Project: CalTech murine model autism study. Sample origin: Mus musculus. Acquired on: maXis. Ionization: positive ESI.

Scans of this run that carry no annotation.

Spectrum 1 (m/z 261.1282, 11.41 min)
261.1295: 1000
210.8842: 137
243.8814: 117
204.0894: 98
219.1484: 90
215.1165: 86
157.1185: 82
219.1912: 82
201.0827: 78
218.0419: 78
80.9491: 74
230.8658: 66
259.2852: 59

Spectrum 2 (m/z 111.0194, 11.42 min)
88.0027: 1000
97.0090: 786
100.0122: 714
89.0017: 416
109.0190: 377
79.9962: 338
98.0028: 247
78.9961: 240
87.9817: 240
102.9578: 240
101.0099: 214
97.0984: 104

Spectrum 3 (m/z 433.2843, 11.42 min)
433.2876: 1000
216.1358: 652
184.0739: 281
187.1071: 221
207.0159: 202
189.0102: 187
124.9953: 183
188.1071: 180
431.2242: 176
203.1197: 157
163.0171: 150
356.1815: 150
209.0963: 146
349.1768: 146
378.2278: 139
376.2066: 135
86.0946: 127
149.0076: 127

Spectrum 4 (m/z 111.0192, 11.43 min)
78.9985: 1000
100.0095: 985
88.0042: 761
106.0125: 470
97.0089: 291
98.0008: 284
111.0164: 119

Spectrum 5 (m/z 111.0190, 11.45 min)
97.0080: 1000
88.0029: 586
78.9986: 573
100.0103: 409
97.9984: 178
77.9976: 133
90.9818: 129
101.0100: 124
89.9964: 111
102.9615: 111
79.9963: 102
91.0064: 76
92.9034: 76
91.1261: 49

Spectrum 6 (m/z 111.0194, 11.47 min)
88.0040: 1000
97.0078: 557
100.0113: 498
78.9974: 416
101.0090: 271
79.9959: 163
98.9940: 154
89.0008: 149
98.0058: 136
83.9974: 127
101.0753: 68
109.0162: 54

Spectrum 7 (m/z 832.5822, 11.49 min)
184.0718: 1000
832.5840: 604
649.5178: 181
146.9809: 139
773.5094: 119
185.0759: 71
774.5067: 71
650.5188: 68
829.5597: 57
125.0001: 39
311.2925: 32

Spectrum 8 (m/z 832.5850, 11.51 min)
184.0728: 1000
832.5851: 905
649.5176: 217
773.5096: 151
146.9807: 144
650.5209: 115
774.5115: 93
185.0745: 56
124.9999: 51
828.5593: 45

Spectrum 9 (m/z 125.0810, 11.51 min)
115.9622: 1000
116.9696: 877
78.0289: 561
107.8770: 491

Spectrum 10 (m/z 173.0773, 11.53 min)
173.0764: 1000
133.0613: 97
130.0584: 90
126.1261: 68
102.9470: 61

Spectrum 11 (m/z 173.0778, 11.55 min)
173.0748: 1000
130.0606: 127
161.0366: 120
133.9309: 88

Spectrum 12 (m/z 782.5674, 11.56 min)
782.5671: 1000
184.0717: 723
146.9809: 283
599.4989: 227
723.4923: 129
86.0947: 70
724.4996: 59
600.5031: 46
780.5491: 42
185.0733: 36
577.5219: 36
124.9985: 36
779.5791: 32

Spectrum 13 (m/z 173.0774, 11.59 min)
173.0766: 1000
163.9667: 99
130.0522: 84

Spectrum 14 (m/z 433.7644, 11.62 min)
358.1701: 1000
193.0293: 675
223.0217: 636
363.1594: 610
163.0129: 520
221.9488: 493
316.0562: 493
135.0791: 480
361.1655: 480
431.1884: 480
237.7348: 468
191.0121: 455
225.0449: 442
273.9672: 428
150.9778: 416
152.9946: 416
199.0016: 403
204.9994: 403

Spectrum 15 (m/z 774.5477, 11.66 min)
184.0724: 1000
756.5506: 206
774.5479: 194
772.5876: 67
757.5579: 54
185.0769: 52
731.5040: 47
770.6075: 44
771.6118: 42
732.4987: 32
771.5541: 31

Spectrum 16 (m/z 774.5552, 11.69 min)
184.0718: 1000
756.5480: 244
774.5469: 243
772.5763: 104
770.5990: 81
731.4989: 79
757.5588: 77
732.5114: 72
385.2758: 52
185.0745: 51
771.5512: 50
463.2198: 47
771.6146: 46
124.9981: 45
758.5619: 39

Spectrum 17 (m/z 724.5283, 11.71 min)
724.5272: 1000
361.2713: 689
364.2609: 510
184.0694: 293
583.4921: 284
362.2714: 190
669.4521: 190
545.4499: 179
121.0995: 159
681.4932: 154
523.4708: 134
146.9753: 114
269.2425: 110
86.0934: 98
123.1171: 94
164.0077: 92
199.1546: 92
171.1244: 85

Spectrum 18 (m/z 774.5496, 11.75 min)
184.0703: 1000
774.5441: 363
731.4930: 118
772.5212: 100
185.0753: 100
756.5452: 100
771.5746: 64
772.5958: 62
770.5792: 50
478.3236: 49
445.2687: 45
651.5320: 40
629.5474: 39
633.5094: 38
162.9560: 37
164.0041: 37
732.4946: 34
757.5655: 31

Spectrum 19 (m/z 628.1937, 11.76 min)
371.1000: 1000
223.0615: 479
355.0675: 345
372.1012: 249
445.1194: 213
373.0944: 153
281.0512: 134
225.0435: 130
267.0003: 121
299.0602: 109
356.0663: 109
297.0878: 108
224.0608: 96
285.0026: 94
446.1230: 87
447.1221: 73
374.1010: 68
300.0604: 64

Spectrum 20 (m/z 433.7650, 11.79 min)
86.0962: 1000
363.1684: 824
227.0314: 779
184.0683: 706
211.0191: 603
181.0264: 588
240.1282: 574
361.1725: 574
200.1025: 529
343.7426: 485
370.2092: 471
171.0270: 456
85.1032: 441
192.9970: 441
229.0320: 441
134.0627: 427
135.0787: 412
203.0144: 412

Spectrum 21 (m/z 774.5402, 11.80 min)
184.0723: 1000
774.5465: 511
731.4958: 208
772.5526: 148
633.5249: 98
770.6077: 93
185.0739: 85
164.0099: 84
478.3346: 81
124.9977: 79
387.2809: 67
771.6161: 61
120.9626: 60
732.4889: 54
385.2713: 50
307.2971: 49
735.5783: 47
758.6017: 46

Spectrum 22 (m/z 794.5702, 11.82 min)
184.0753: 1000
653.5540: 614
794.5763: 520
654.5520: 334
792.5908: 143
782.5703: 115
790.5829: 91
146.9812: 81
185.0767: 73
605.5505: 73
655.5599: 70
780.5592: 66
612.4695: 62
133.1066: 60
478.3351: 56
125.0001: 54
791.6133: 52
186.0781: 51

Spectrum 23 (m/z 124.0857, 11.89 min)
124.0861: 1000
115.9629: 79

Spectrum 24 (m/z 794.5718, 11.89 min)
184.0716: 1000
653.5496: 504
794.5761: 504
654.5491: 230
792.5881: 124
782.5739: 97
185.0772: 75
790.5723: 66
791.5751: 61
783.5734: 57
655.5509: 49
782.5270: 42
175.1496: 41
671.4348: 40
776.5567: 36
357.2994: 34
356.2984: 33
605.5593: 32

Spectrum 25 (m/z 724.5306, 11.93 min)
724.5334: 1000
540.4705: 806
184.0702: 612
664.4667: 566
146.9819: 337
665.4866: 222
721.5942: 210
120.9613: 201
279.2657: 166
542.4783: 157
583.4978: 152
361.2726: 143
541.4697: 129
247.2516: 116
280.2675: 95
164.0092: 92
681.4969: 92
561.5251: 90

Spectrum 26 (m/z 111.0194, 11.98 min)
78.9988: 1000
88.0021: 844
97.0086: 729
109.0164: 320
91.0038: 229
100.0094: 221

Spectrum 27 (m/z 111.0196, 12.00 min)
88.0028: 1000
100.0109: 548
78.9987: 530
97.0105: 470
109.0141: 310
98.0028: 303
106.0116: 268
92.0050: 167
96.9734: 149
101.0114: 149
88.9997: 137
111.0181: 131

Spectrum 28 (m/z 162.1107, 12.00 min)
162.1110: 1000
157.9877: 88
88.0334: 84
103.0398: 73

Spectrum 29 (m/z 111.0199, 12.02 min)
88.0047: 1000
78.9983: 980
98.0043: 572
84.9957: 276
109.0196: 224
101.0095: 171
111.0182: 164
83.9959: 151

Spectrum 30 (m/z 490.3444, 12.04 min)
473.3188: 1000
361.1934: 634
305.1270: 332
417.2483: 265
249.0682: 262
474.3156: 173
362.1958: 134
199.1735: 74
418.2543: 74
473.2703: 70
306.1316: 65
293.2747: 60
375.1338: 58
351.1152: 57
359.2387: 51
81.0321: 50
397.1948: 50
173.0372: 46

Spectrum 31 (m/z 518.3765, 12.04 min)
473.3206: 1000
361.1905: 618
518.3745: 338
417.2613: 271
362.1958: 226
418.2571: 221
305.1300: 218
306.1302: 191
474.3079: 147
249.0680: 132
516.3492: 129
475.3232: 112
478.3349: 85
279.8913: 71
516.3201: 68
515.3215: 59
498.4457: 56
473.1736: 53

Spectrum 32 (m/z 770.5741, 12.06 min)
184.0726: 1000
629.5497: 846
770.5826: 451
630.5563: 407
768.5842: 156
628.5410: 113
124.9982: 106
363.2834: 91
627.5497: 78
631.5486: 78
310.3067: 72
332.2982: 71
756.5647: 69
767.5628: 67
731.4995: 64
468.7380: 59
385.2609: 57
137.1291: 55

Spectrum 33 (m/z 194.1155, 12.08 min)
194.1173: 1000
135.0445: 160
104.8560: 126
111.0909: 63

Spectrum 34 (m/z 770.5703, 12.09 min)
629.5487: 1000
184.0720: 911
770.5708: 573
630.5480: 505
631.5497: 152
628.5506: 137
768.5487: 128
768.5932: 117
267.2676: 97
629.4813: 96
186.0801: 78
627.5174: 65
629.4260: 65
289.2490: 64
185.0755: 53
341.3047: 48
768.4920: 46
334.2957: 43

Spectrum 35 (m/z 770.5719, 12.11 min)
629.5491: 1000
184.0714: 911
770.5745: 832
630.5496: 823
631.5593: 201
768.5883: 112
267.2661: 101
332.2930: 92
768.5201: 70
766.5825: 69
628.5314: 65
627.5425: 64
767.5621: 56
185.0816: 49
163.1454: 46
124.9979: 43
164.0093: 43
405.3036: 43

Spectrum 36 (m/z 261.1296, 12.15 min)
261.1294: 1000
161.0951: 118
206.1191: 115
219.8837: 108
244.8837: 87
257.8911: 83
175.0978: 73
187.0587: 66
220.8711: 66
204.0847: 62
134.0575: 45

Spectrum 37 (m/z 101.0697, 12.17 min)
101.0685: 1000
91.5041: 67

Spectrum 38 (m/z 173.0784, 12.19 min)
173.0752: 1000
130.0595: 140
104.9935: 70
104.0879: 67
109.0987: 61
151.9368: 58

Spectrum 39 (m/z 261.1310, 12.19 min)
261.1300: 1000
189.0723: 104

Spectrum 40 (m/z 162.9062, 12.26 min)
83.0610: 1000
108.0446: 963
102.0887: 852
91.0540: 815
103.0385: 778

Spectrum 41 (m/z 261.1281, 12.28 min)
261.1274: 1000
205.1717: 102
214.8979: 91
190.0946: 83
230.8612: 78
233.8929: 73
164.1016: 57
174.9508: 47
83.0588: 44

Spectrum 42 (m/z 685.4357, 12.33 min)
685.4400: 1000
184.0724: 725
665.4573: 106
284.7014: 65
203.1288: 63
327.0884: 61
683.5695: 59
229.1423: 52
277.0214: 47
360.2274: 47
681.4636: 47
608.5947: 45
621.4220: 45
666.4284: 45
98.9715: 43
341.1578: 41
682.5698: 41
213.1208: 39

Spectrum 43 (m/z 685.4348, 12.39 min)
685.4359: 1000
184.0710: 328
665.4531: 55
355.0673: 51
447.1185: 50
225.0417: 48
383.1353: 42
445.1144: 39
430.0810: 38
496.2808: 37
549.3201: 28
683.9182: 28
372.1040: 26
351.9450: 26
614.3400: 26
519.1437: 25
415.0282: 23
608.4083: 23

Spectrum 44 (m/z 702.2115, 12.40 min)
371.0991: 1000
355.0683: 792
223.0615: 628
299.0604: 520
184.0710: 439
445.1172: 402
429.0863: 396
281.0500: 388
207.0305: 365
225.0411: 335
285.0072: 249
359.0245: 231
356.0694: 222
266.9970: 200
372.1017: 196
357.0640: 193
341.0149: 187
297.0793: 149

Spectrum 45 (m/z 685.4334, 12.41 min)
685.4371: 1000
184.0743: 195
371.1104: 74
299.0602: 50
355.0716: 50
447.3066: 39
167.0523: 37
223.0664: 37
429.1054: 34
445.1158: 34
609.4044: 34
149.0427: 32
285.0031: 31
373.0924: 30
87.0391: 29
679.5240: 29
668.8286: 28
441.2085: 27

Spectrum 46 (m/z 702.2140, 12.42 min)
371.1002: 1000
184.0714: 890
355.0664: 837
223.0624: 646
299.0606: 594
445.1211: 587
281.0504: 405
356.0730: 313
429.0852: 311
297.0788: 288
341.0170: 282
446.1167: 266
339.2914: 262
372.0965: 262
285.0065: 244
373.0937: 224
207.0316: 219
225.0401: 211

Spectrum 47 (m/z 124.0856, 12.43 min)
124.0852: 1000
115.9630: 19
83.0593: 15
96.0419: 10
107.0563: 10

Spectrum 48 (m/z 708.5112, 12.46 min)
708.5104: 1000
663.4532: 567
607.3879: 409
495.2686: 390
551.3262: 339
439.2037: 280
664.4589: 270
706.5388: 202
496.2643: 198
184.0766: 153
608.3956: 136
665.4600: 124
440.2040: 110
357.0606: 101
552.3329: 99
327.0804: 83
383.1346: 81
706.9820: 70

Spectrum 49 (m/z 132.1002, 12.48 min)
132.0995: 1000
86.0946: 658
87.0977: 120
98.0030: 120
97.0087: 88
123.9465: 88
89.0039: 84
100.0120: 84
83.9948: 77
111.0169: 68
121.9637: 61
115.9621: 48

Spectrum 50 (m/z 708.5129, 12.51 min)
663.4566: 1000
708.5198: 740
495.2683: 509
607.3973: 496
551.3237: 485
439.2031: 367
184.0702: 234
552.3295: 234
496.2719: 221
665.4572: 212
664.4658: 183
383.1396: 166
564.5240: 148
327.0815: 131
705.5900: 124
706.7842: 122
608.4015: 109
448.1305: 105

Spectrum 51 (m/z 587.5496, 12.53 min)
587.5497: 1000
405.8333: 16
584.3699: 15
284.2891: 10
282.2721: 10
331.3609: 9
539.5449: 8
521.6901: 8
546.3761: 8
87.0550: 8
244.1798: 7
584.4190: 7
565.6626: 7
80.9429: 6
352.7836: 6
283.2700: 6
207.0875: 5
300.3122: 5

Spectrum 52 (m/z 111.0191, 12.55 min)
97.0093: 1000
88.0019: 641
101.0088: 489
83.9947: 326

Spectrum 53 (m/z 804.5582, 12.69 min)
184.0726: 1000
146.9812: 404
625.5151: 346
749.5095: 291
804.5606: 169
603.5383: 144
750.5134: 112
626.5230: 94
623.5043: 59
86.0947: 56
801.6771: 53
604.5347: 50
784.5940: 47
747.4929: 44
802.5712: 40
185.0776: 35
801.5443: 33
624.4953: 32

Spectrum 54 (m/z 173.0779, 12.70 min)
173.0770: 1000
90.9735: 70
151.9457: 62

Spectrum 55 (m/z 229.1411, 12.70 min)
229.1403: 1000
148.0917: 190
119.9780: 145
212.1358: 140
133.9790: 136
130.0638: 127
211.1193: 127
94.0648: 118
164.9657: 113
105.0667: 109
184.1345: 104
147.9282: 95
213.1027: 95
115.9608: 91
153.1349: 91
141.9786: 86
187.0956: 77
163.9626: 72

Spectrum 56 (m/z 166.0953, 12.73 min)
166.0992: 1000
124.0856: 472
107.0597: 363
120.0859: 137
120.0689: 48

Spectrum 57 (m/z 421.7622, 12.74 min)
337.1729: 1000
421.7624: 981
419.3467: 924
86.0950: 583
184.0730: 500
209.0824: 367
377.3256: 354
189.0086: 335
419.2401: 272
139.1508: 253
203.0174: 234
153.0527: 209
153.9886: 209
159.1181: 203
163.0201: 203
270.0086: 203
272.8292: 203
147.1183: 177

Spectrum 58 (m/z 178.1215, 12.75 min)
178.1193: 1000
119.0477: 153
133.9738: 77
138.0986: 64
134.0679: 59
113.8860: 54

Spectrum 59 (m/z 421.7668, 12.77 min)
338.1704: 1000
337.1628: 829
339.1882: 496
153.0531: 478
163.0168: 459
340.1667: 414
419.3870: 396
137.0050: 360
339.1638: 360
152.9751: 324
209.0185: 306
189.0035: 297
240.1036: 297
87.0978: 279
142.9767: 279
421.7696: 279
199.0267: 261
172.9926: 252

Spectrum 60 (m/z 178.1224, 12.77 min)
178.1228: 1000
135.9252: 112
120.0509: 100
137.0807: 100
119.0449: 79
137.9207: 79
91.0570: 73
138.1150: 61
176.0900: 48
159.9504: 42
120.9396: 39

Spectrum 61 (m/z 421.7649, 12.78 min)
338.1631: 1000
339.1783: 980
337.1607: 896
165.0218: 875
174.9855: 813
253.0749: 771
339.1614: 750
181.0353: 708
143.0020: 625
150.9800: 625
185.0135: 625
333.1314: 625
124.9965: 604
158.9820: 604
169.0098: 604
184.9890: 604
419.2683: 604
184.0720: 584

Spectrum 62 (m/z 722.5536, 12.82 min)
722.5547: 1000
184.0714: 134
720.5547: 51
719.5812: 24
685.4216: 15
203.0503: 11
244.1720: 11
577.5300: 10
719.9368: 8
87.0401: 8
185.0762: 8
167.1035: 7
455.2627: 7
719.4780: 7
182.0191: 7
630.5096: 7
332.2925: 7
720.9785: 7

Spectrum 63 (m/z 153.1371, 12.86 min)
153.1349: 1000
110.0614: 34

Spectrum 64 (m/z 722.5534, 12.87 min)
722.5528: 1000
184.0718: 391
185.0726: 62
719.5573: 57
720.5637: 49
685.4431: 46
719.4977: 35
540.5110: 32
361.2736: 31
543.4704: 24
718.9742: 24
686.4301: 23
563.9808: 23
365.3032: 22
223.0633: 21
542.4573: 20
520.5200: 20
87.0412: 18

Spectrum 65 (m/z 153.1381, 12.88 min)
153.1372: 1000
106.0600: 74

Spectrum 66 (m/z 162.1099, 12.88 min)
162.1115: 1000
136.9843: 54

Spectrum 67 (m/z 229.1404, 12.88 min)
229.1414: 1000
186.9816: 129
205.9882: 116
118.9704: 114
129.9680: 85
183.1086: 78
115.9551: 72
200.9099: 72
163.9660: 62
211.1066: 54
183.9688: 52
175.0546: 49
149.0692: 41

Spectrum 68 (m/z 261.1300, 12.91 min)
261.1292: 1000
145.0665: 149
116.9713: 144
90.9673: 115
259.3002: 115
230.8771: 106
173.0911: 72

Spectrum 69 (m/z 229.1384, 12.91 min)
229.1378: 1000
145.9537: 214
149.0697: 214
184.8882: 114
134.0457: 103
123.1174: 100
163.9646: 90
186.9796: 83
142.9898: 76
147.0979: 72
189.1162: 72
211.1241: 65
169.0998: 62
148.0824: 45

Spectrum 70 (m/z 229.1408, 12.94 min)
229.1428: 1000
145.9542: 164
130.9655: 147
187.9826: 147
189.1170: 134
130.0858: 129
129.9712: 78

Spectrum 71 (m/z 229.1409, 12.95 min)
229.1411: 1000
189.0982: 159
186.9822: 109
163.9547: 97
142.9859: 82
169.0659: 82
198.0708: 79
171.0875: 74
90.9749: 68
149.0741: 68
145.9527: 65
181.9692: 62
211.1215: 59

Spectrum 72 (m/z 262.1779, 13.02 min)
134.9980: 1000
233.8964: 821
243.8893: 667
251.9093: 667
193.1398: 513
245.8751: 410

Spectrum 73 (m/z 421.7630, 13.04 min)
338.1744: 1000
337.1731: 960
201.0208: 733
167.0110: 600
256.0428: 533
419.2693: 533
421.7605: 533
132.9891: 493
213.9241: 493
337.1218: 493
95.0833: 467
225.0429: 467
181.0516: 427
197.0527: 427
384.7132: 413
198.9946: 400
216.9152: 400
306.1428: 400

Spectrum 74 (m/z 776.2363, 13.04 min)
371.0989: 1000
355.0676: 831
184.0726: 756
445.1175: 500
281.0482: 416
223.0647: 387
429.0896: 334
372.1014: 329
356.0784: 324
299.0630: 313
359.0322: 302
297.0798: 298
385.2716: 298
446.1228: 244
149.0445: 182
357.0639: 182
266.9939: 180
147.0665: 167
